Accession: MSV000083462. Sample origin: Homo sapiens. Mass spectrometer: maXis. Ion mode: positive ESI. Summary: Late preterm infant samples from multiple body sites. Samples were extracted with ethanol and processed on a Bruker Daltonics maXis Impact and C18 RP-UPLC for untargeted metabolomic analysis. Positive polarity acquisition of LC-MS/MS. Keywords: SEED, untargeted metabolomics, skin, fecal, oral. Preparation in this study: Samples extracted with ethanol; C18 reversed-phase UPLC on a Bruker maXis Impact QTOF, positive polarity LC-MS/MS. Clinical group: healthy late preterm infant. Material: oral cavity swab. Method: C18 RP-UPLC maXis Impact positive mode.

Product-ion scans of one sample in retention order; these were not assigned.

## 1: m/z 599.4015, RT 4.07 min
87.0481,86
89.0628,552
102.0703,119
133.0900,999
144.0822,237
155.1048,132
177.1174,481
188.1110,100
221.1466,123
407.0746,117

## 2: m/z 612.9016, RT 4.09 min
87.0477,107
89.0631,580
102.0715,131
124.0845,163
133.0901,999
144.0814,126
155.1051,102
177.1178,501
221.1446,120
611.3457,124

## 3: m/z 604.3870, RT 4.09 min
80.0576,110
87.0478,114
89.0630,534
102.0715,231
124.0846,293
133.0897,999
146.0990,99
155.1047,144
177.1174,359
289.1482,74

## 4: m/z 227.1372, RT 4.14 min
79.0588,221
93.0750,330
95.0899,348
105.0378,999
107.0900,290
135.1225,470
145.1071,453
149.0659,812
152.0383,390
163.1180,381

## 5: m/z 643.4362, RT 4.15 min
89.0635,154
133.0920,324
149.0652,156
177.1189,158
277.1347,358
295.1422,201
304.1023,131
313.1568,181
332.1292,197
335.1396,999

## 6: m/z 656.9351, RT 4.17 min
89.0644,338
102.0710,116
124.0841,90
133.0907,743
144.0814,131
177.1192,384
181.0568,999
338.1208,75
557.2430,75
655.3834,109

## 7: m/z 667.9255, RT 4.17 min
89.0640,514
102.0716,173
124.0874,200
133.0916,999
144.0833,271
155.1076,167
166.0958,151
177.1197,536
188.1120,141
221.1480,185

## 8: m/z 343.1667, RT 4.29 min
105.0379,872
106.0436,111
119.0916,76
123.0863,90
125.0990,87
127.1177,96
149.0656,85
149.1025,128
163.0817,999
197.0187,81

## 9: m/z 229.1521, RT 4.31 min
85.0712,49
95.0539,62
105.0382,999
105.0719,53
106.0416,120
149.0651,708
150.0720,93
179.0101,66
195.0716,50
197.0199,49

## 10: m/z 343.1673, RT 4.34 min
95.0895,74
105.0380,999
106.0411,102
107.0891,68
123.0839,85
125.0990,109
131.0904,87
149.0637,66
149.1003,97
163.0818,914

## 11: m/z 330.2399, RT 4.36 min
95.0538,27
105.0375,253
125.0646,47
127.1164,36
149.0652,999
149.1018,34
150.0685,48
163.1193,38
191.1129,33
209.1246,141

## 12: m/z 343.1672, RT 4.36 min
105.0369,795
123.0819,88
125.1016,136
127.1184,78
131.0923,119
135.0863,85
149.1019,200
155.1115,111
163.0819,999
164.0844,122

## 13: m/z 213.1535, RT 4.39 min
77.0430,68
79.0605,22
95.0528,143
105.0379,999
106.0405,98
149.0650,451
150.0682,55

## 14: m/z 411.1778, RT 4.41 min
105.0382,112
107.0905,323
131.0904,420
149.1016,729
231.1078,211
291.1301,679
292.1359,99
351.1537,999
352.1583,217
411.1780,983

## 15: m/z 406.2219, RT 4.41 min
95.0523,145
105.0736,139
107.0900,179
121.0698,126
131.0899,599
149.1013,999
150.1055,127
215.0313,123
227.1312,130
373.2360,150

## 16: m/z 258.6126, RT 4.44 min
95.0529,49
105.0375,999
106.0411,95
160.9965,54
163.0815,342
164.0830,55
179.0085,198
197.0192,352
215.0303,495
216.0328,58

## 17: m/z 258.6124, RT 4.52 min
95.0527,45
105.0375,999
106.0409,111
160.9967,97
163.0811,358
164.0842,50
179.0073,190
197.0191,387
215.0301,551
216.0340,53

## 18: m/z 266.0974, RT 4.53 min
105.0381,999
130.9847,116
148.9951,183
150.9895,750
163.0813,137
169.0010,331
191.0223,121
209.0337,296
212.9920,179
253.0239,253

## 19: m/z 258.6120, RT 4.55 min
95.0524,45
105.0373,999
106.0407,105
160.9966,79
163.0809,332
164.0845,51
179.0073,186
197.0189,391
215.0299,591
216.0339,51

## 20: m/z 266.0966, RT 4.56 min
95.0517,92
105.0377,999
130.9836,125
148.9937,93
150.9885,643
163.0825,145
169.0003,298
209.0334,224
212.9930,134
253.0232,211

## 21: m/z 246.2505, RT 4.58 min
88.0797,177
102.0960,59
106.0890,73
153.0587,62
160.9954,53
179.0075,130
197.0186,242
215.0298,301
228.2403,173
246.2509,999

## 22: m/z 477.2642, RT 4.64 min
105.0371,206
117.0951,103
163.0806,999
164.0839,104
239.1355,307
240.1388,43

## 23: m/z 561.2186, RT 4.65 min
197.0182,256
215.0282,445
261.1162,294
295.0929,405
313.1056,504
321.1767,108
323.0903,999
324.0934,134
341.1003,782
342.1057,103

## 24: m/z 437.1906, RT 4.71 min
117.0728,185
131.0898,232
175.1171,185
257.1213,132
317.1433,353
377.1680,974
378.1731,289
435.2481,564
435.2850,852
437.1900,999

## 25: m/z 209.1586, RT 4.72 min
77.0418,58
79.0550,24
95.0525,152
95.0904,29
105.0371,999
106.0414,43
107.0842,20
123.0841,30
133.1040,34
149.0634,478

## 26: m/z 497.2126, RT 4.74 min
117.0727,78
175.1163,74
259.1019,48
261.1163,999
262.1199,107
317.1443,63
377.1685,134
437.1905,188
438.1920,47
497.2138,218

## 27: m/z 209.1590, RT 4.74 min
77.0400,32
91.0560,24
95.0533,143
99.0480,20
105.0368,999
106.0422,22
149.0637,560
150.0664,20
169.0805,22

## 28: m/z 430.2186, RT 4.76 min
105.0366,134
113.0626,43
115.0419,39
149.0634,999
150.0663,91
159.0702,48
175.1163,101
193.0913,59
235.1385,229
247.1239,42

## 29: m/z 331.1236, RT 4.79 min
95.0878,48
105.0363,379
123.0839,49
149.0307,37
149.0630,999
150.0673,113
177.0920,33
197.0162,37
215.0287,68
331.1229,412

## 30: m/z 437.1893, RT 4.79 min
175.1155,488
227.1348,220
228.1355,217
235.1386,640
236.1407,178
246.1479,264
317.1452,213
377.1672,510
435.1745,999
437.1874,191

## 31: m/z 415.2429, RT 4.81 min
83.0893,203
97.1043,540
107.0888,209
125.0992,999
149.0638,195
171.1054,353
189.1181,472
227.1314,339
261.1126,299
415.2417,292

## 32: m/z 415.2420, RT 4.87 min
83.0885,247
97.1030,598
107.0881,188
125.0985,999
135.0820,136
171.1055,309
189.1160,411
227.1323,406
397.2309,96
415.2396,250

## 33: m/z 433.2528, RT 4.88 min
83.0887,76
97.1037,250
125.0986,541
171.1053,231
189.1162,429
227.1323,999
228.1360,116
245.1433,486
397.2314,98
415.2419,131

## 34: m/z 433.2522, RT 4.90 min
97.1034,230
125.0993,579
153.0934,127
171.1039,172
189.1156,458
227.1324,999
228.1352,108
245.1439,444
415.2442,175
431.2490,136

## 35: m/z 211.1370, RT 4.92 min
77.0408,56
81.0734,31
95.0516,130
105.0365,999
106.0387,54
149.0621,453
150.0662,45

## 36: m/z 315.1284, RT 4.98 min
85.0306,25
105.0357,410
106.0394,36
111.0823,20
149.0624,999
150.0658,103

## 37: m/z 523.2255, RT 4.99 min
117.0717,244
201.1304,230
283.1361,150
343.1562,173
403.1792,379
463.2029,935
464.2057,200
521.3157,152
521.3483,198
523.2260,999

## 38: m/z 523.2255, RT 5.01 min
117.0710,129
143.0889,106
201.1312,203
283.1358,108
343.1559,147
403.1809,289
463.2027,724
464.2065,218
521.3481,169
523.2251,999

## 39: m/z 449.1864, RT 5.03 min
105.0362,15
125.0983,19
139.1159,15
193.1250,17
241.1480,18
333.1005,173
334.1046,28
447.2465,22
447.2729,18
449.1870,999

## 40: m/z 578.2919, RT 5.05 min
95.0513,246
143.0880,679
201.1297,921
261.1136,718
261.1526,244
337.1109,999
338.1133,271
365.1423,235
463.2039,254
523.2235,289

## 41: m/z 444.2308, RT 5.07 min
105.0342,158
145.0523,50
147.0833,47
149.0620,999
150.0640,101
159.0695,47
163.0777,148
193.0886,45
217.1490,42
233.0820,176

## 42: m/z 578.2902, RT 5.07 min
95.0516,220
143.0877,672
201.1304,970
261.1146,598
261.1521,221
337.1098,999
338.1140,319
365.1409,229
463.2015,248
523.2243,299

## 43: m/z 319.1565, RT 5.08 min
93.0695,24
98.9781,30
105.0364,47
141.0921,22
149.0630,33
150.0656,36
151.0685,25
197.1172,135
199.0730,25
319.1568,999

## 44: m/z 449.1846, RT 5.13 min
105.0352,185
149.0255,289
149.0619,999
150.0284,32
150.0654,97
193.0898,36
227.1315,22
241.1477,30
327.1453,22
449.1850,99

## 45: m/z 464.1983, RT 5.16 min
105.0348,167
121.0286,34
123.0823,28
149.0248,270
149.0617,999
150.0270,42
150.0644,89
193.0897,29
233.0807,38
461.2604,39

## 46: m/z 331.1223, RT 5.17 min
95.0871,28
105.0345,289
106.0376,42
113.0612,95
121.0299,254
122.0354,25
149.0615,999
150.0650,102
165.0560,275
166.0594,30

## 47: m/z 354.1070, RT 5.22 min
105.0348,633
149.0616,676
150.0639,190
177.1301,309
179.0049,253
197.0133,327
215.0246,382
245.0740,190
352.2184,237
354.1095,999

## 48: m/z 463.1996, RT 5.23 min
105.0352,97
149.0613,238
165.0548,80
215.0253,81
285.0692,80
333.1659,63
461.1766,65
461.2561,80
461.3035,84
463.2009,999

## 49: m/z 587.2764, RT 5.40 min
143.0874,194
169.1022,161
227.1432,210
269.1385,178
287.1645,155
337.1075,827
338.1115,999
338.2399,163
339.1120,239
347.1833,134

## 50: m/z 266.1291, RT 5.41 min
114.0080,214
128.9867,205
140.0057,220
146.9969,214
149.0495,233
162.9913,229
201.0447,343
208.9976,275
219.0550,999
237.0654,769

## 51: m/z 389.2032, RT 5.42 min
140.0059,854
149.0112,381
154.0032,999
163.0081,762
182.0340,389
219.0553,643
237.0651,776
265.0614,450
306.9996,397
321.1243,615

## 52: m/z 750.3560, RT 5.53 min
195.1166,310
253.1586,999
254.1627,155
271.1689,146
313.1800,838
314.1864,143
373.2004,229
575.2476,244
635.2694,399
695.2891,853

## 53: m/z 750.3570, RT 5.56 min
195.1160,200
211.1467,140
253.1587,999
271.1690,140
313.1794,674
373.2025,244
515.2264,136
575.2486,230
635.2685,458
695.2883,830

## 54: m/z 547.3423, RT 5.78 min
173.1336,27
233.0743,107
245.1360,25
261.1072,112
285.0609,25
335.2183,46
337.1013,433
338.1038,93
545.3500,130
547.3474,999

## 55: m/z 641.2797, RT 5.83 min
227.1245,556
228.1288,107
245.0674,164
263.0776,263
301.0889,107
337.1017,135
453.1755,757
454.1810,200
471.1862,409
641.2802,999

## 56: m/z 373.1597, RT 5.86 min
105.0328,180
118.0488,123
121.0271,247
163.0741,233
179.0690,243
268.2610,999
269.2648,148
358.1911,94
371.2733,129
373.1580,430

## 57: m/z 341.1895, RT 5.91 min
105.0322,976
135.0406,49
149.0585,71
163.0728,759
164.0763,72
197.0122,48
269.1346,53
280.2607,50
285.1258,188
341.1886,999

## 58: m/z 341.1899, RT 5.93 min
105.0327,999
106.0344,58
109.0636,50
149.0571,93
161.0560,75
163.0731,758
164.0783,47
172.9377,49
285.1278,152
341.1906,267

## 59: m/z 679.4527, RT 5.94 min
199.1449,15
335.2139,22
337.1001,53
338.1054,17
363.1161,34
365.1324,155
366.1320,35
367.2072,51
677.4280,17
679.4533,999

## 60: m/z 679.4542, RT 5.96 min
184.0689,14
209.1534,11
335.2144,14
337.0994,52
365.1328,106
365.2245,20
366.1348,35
367.2045,49
677.4323,21
679.4540,999

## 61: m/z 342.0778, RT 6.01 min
105.0322,999
106.0355,81
149.0575,713
150.0606,71
150.9815,223
168.9909,82
195.0066,109
212.9813,206
238.9958,217
283.0219,235

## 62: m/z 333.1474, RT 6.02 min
105.0322,282
106.0354,22
149.0575,999
150.0610,110
197.0093,20
215.0191,26

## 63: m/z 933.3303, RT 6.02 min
469.0410,84
619.2173,999
620.2202,350
621.2194,108
622.2187,22
637.2274,111
638.2307,37

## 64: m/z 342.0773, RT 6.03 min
105.0321,999
106.0353,71
149.0571,672
150.0606,63
150.9816,203
168.9915,87
195.0067,115
212.9810,187
238.9960,227
283.0215,214

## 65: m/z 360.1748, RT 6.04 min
105.0318,277
106.0355,26
149.0571,999
150.0603,105

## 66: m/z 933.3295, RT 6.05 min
469.0395,81
619.2158,999
620.2191,339
621.2175,103
622.2213,20
637.2260,101
638.2302,40

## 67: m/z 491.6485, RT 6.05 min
105.0319,461
149.0572,702
197.0086,80
215.0186,130
285.0594,107
334.0910,999
335.0934,113
371.0743,139
389.0839,96
475.0987,300

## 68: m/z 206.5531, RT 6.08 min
77.0382,230
95.0475,126
105.0322,999
106.0441,58
150.9807,231
151.9825,52
160.9858,146
168.9930,85
178.9982,239
197.0081,424

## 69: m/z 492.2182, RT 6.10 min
105.0316,521
149.0567,692
184.0693,278
215.0178,150
285.0585,121
334.0900,999
335.0938,114
371.0737,112
373.2190,171
475.0974,290

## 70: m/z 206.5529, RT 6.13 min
77.0378,131
95.0472,261
105.0321,999
106.0381,61
150.9805,272
160.9870,127
164.9583,59
168.9902,270
178.9967,290
197.0077,591

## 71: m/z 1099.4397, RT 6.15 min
477.2581,14
537.2761,12
538.2742,12
919.3730,12
979.3985,30
980.4032,16
1039.4188,143
1040.4204,57
1041.4260,27
1099.4388,999

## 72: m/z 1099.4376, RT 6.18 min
417.2347,14
477.2543,17
537.2750,13
919.3745,10
979.3976,39
980.4089,15
1039.4166,147
1040.4229,67
1041.4231,22
1099.4379,999

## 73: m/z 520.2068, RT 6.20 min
99.0413,24
105.0315,99
149.0561,999
150.0595,102
184.0688,397
185.0713,27
193.0812,64
337.1198,34

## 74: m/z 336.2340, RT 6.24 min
105.0309,999
106.0346,101
149.0557,658
150.0583,252
151.0618,117
151.1094,108
178.9979,204
197.0072,280
215.0180,481
285.0587,224

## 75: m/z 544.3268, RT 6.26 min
124.9972,41
149.0565,70
184.0685,999
185.0679,60
233.0706,113
261.1048,56
335.2102,32
337.0955,504
338.0970,36
423.1315,63

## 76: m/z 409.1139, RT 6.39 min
105.0321,36
119.0454,31
149.0531,30
231.0244,100
263.0739,34
297.0188,28
327.1496,39
405.1478,47
407.1320,33
409.1133,999

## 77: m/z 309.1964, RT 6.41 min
81.0331,28
105.0297,27
109.0959,22
123.0404,175
151.1058,20
179.1016,71
193.1155,999
194.1191,134

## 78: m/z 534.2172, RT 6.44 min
105.0298,76
113.0566,30
149.0547,999
150.0582,114
193.0791,99
351.1303,29

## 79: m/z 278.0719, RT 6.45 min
105.0309,999
113.0562,109
145.0132,120
149.0540,262
160.9885,125
163.0235,338
178.9959,301
181.0324,337
197.0056,640
215.0148,890

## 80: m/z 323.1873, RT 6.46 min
109.0015,100
136.9952,999
137.9989,26
155.0050,118
211.0655,37

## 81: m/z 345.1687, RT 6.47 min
105.0298,267
106.0332,35
163.0699,288
164.0720,36
210.9585,25
215.0371,77
233.0475,133
289.1070,533
290.1095,60
345.1685,999

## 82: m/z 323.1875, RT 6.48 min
109.0012,109
136.9951,999
137.9985,38
155.0048,143
211.0649,45

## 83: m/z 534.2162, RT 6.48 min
105.0300,114
113.0562,34
149.0546,999
150.0582,104
193.0792,102
351.1301,27
531.3471,47

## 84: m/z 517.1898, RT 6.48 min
105.0303,121
149.0547,999
150.0579,131
163.0716,26
184.0688,28
193.0781,90
233.0706,86
405.1478,49
515.2816,43
515.3608,24

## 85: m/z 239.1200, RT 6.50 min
77.0355,40
105.0301,999
106.0323,110
123.0399,32
163.0706,185
197.0058,48
215.0160,67

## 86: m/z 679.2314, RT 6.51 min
133.0813,26
149.0549,54
337.0933,550
338.0953,111
365.1240,999
366.1275,171
367.1302,38
676.2733,32
677.3311,26
677.4254,38

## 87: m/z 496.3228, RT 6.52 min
86.0942,54
104.1035,243
105.1058,21
124.9953,74
184.0667,999
185.0698,52
258.1013,27
313.2625,48
478.3152,43
496.3231,153

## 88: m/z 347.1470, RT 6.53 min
105.0297,121
149.0522,88
155.0627,346
163.0706,55
235.0263,806
291.0868,999
292.0912,119
293.0927,69
345.1749,59
347.1484,710

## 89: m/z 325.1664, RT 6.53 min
98.9809,396
110.9807,184
136.9949,59
138.9740,593
156.9843,999
157.9877,31
213.0442,93
215.0168,34

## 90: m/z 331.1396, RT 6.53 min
105.0295,315
106.0326,22
149.0542,999
150.0573,113
215.0163,23
331.1410,20

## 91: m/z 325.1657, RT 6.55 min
98.9810,535
105.0299,83
110.9800,253
136.9968,138
138.9739,766
155.0042,47
156.9843,999
197.0059,49
213.0403,61
215.0145,114

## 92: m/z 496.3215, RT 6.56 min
86.0943,45
104.1033,217
124.9976,46
184.0665,999
185.0706,70
261.0993,71
313.2598,55
415.3063,29
478.3044,29
496.3202,161

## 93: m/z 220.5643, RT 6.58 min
77.0367,92
95.0443,192
105.0307,999
106.0324,108
150.9784,858
160.9840,173
168.9893,454
178.9936,272
197.0043,444
215.0139,871

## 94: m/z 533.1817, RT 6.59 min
105.0295,780
163.0691,654
164.0722,76
215.0142,101
362.1140,835
363.1174,103
399.0963,93
503.1195,999
504.1222,295
521.1281,110

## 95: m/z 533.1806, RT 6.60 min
105.0295,999
106.0328,82
163.0688,726
215.0136,122
362.1137,712
363.1168,91
399.0951,93
503.1183,988
504.1223,295
521.1282,107

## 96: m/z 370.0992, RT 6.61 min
95.0456,36
105.0295,999
106.0327,87
150.9780,62
163.0688,399
164.0717,45
209.0170,117
212.9762,48
234.9956,38
253.0051,163

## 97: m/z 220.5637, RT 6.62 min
77.0360,108
95.0466,199
105.0300,999
150.9776,672
160.9848,135
168.9890,270
178.9946,399
197.0037,500
212.9758,92
215.0144,793

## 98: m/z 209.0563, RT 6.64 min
77.0364,100
95.0469,248
105.0295,999
149.0530,433
178.9961,85
197.0059,90

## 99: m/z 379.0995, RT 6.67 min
105.0291,697
106.0322,61
163.0688,999
164.0719,101

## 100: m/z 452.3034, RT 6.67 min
89.0568,164
101.0922,87
111.0395,126
145.1161,243
155.0638,999
157.0793,229
163.1262,428
173.0729,152
217.0971,153
317.1824,239

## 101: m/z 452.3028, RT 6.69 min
89.0557,215
105.0289,160
111.0392,156
145.1158,302
155.0634,999
157.0788,205
163.1260,358
173.0729,136
217.0974,131
317.1818,206

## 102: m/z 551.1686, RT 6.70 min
105.0290,103
149.0531,999
150.0567,105
193.0775,60

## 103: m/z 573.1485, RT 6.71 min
105.0303,11
149.0531,30
184.0643,12
233.0683,56
337.0895,10
365.1196,108
366.1248,23
381.0775,29
451.1185,19
573.1483,999

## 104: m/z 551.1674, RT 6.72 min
105.0294,184
149.0531,999
150.0558,84
163.0674,267
164.0699,35
193.0768,79
333.0816,78
548.3605,24

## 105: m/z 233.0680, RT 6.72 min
77.0362,53
95.0452,113
105.0294,731
106.0316,81
160.9837,158
178.9932,347
197.0033,656
198.0072,52
215.0127,999
216.0162,81

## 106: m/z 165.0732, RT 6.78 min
77.0361,234
78.0394,20
95.0451,322
96.0482,33
105.0304,999
106.0330,135

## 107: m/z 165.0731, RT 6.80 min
77.0357,234
78.0398,24
95.0448,327
96.0481,31
105.0302,999
106.0334,137

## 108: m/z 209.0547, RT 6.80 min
95.0456,111
105.0297,999
106.0306,99
149.0522,240
160.9798,55
178.9923,237
197.0007,357

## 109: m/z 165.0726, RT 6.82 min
77.0359,245
78.0392,27
95.0448,335
96.0478,34
105.0300,999
106.0328,141

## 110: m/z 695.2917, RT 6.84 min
105.0285,244
163.0672,999
311.0418,364
335.1499,366
353.1595,784
354.1640,181
415.0638,258
469.0699,171
677.2823,624
678.2854,254

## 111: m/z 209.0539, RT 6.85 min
77.0351,115
95.0437,90
105.0287,999
128.9791,75
149.0524,269
160.9827,71
178.9915,97
197.0011,315
199.0506,56
203.0483,100

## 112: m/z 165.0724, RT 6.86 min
77.0358,198
95.0447,362
96.0490,66
105.0300,999
106.0338,151

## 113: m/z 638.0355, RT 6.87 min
89.0560,731
121.0594,327
133.0795,999
144.0703,383
177.1040,567
247.1938,604
291.2190,422
337.1893,686
407.1855,355
451.2105,301

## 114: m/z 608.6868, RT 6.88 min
89.0558,589
121.0588,390
133.0796,999
144.0705,300
177.1036,567
247.1935,549
291.2184,274
407.1841,269
451.2078,269
605.3991,215

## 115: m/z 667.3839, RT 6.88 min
89.0563,724
124.0755,244
133.0792,999
144.0706,353
166.0826,315
177.1036,590
247.1949,562
291.2178,254
407.1852,312
451.2094,307

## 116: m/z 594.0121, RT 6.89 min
89.0557,561
121.0592,525
124.0754,239
133.0800,999
144.0698,296
177.1037,568
247.1941,538
291.2180,312
407.1847,290
451.2090,297

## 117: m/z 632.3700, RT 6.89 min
89.0559,658
102.0637,233
121.0594,364
133.0796,999
165.0830,220
177.1034,450
247.1947,445
291.2179,306
337.1889,599
407.1851,237

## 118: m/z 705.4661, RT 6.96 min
89.0623,530
121.0680,315
124.0843,202
133.0893,999
177.1164,479
247.2118,579
291.2391,420
702.4336,614
702.9361,432
703.4389,246
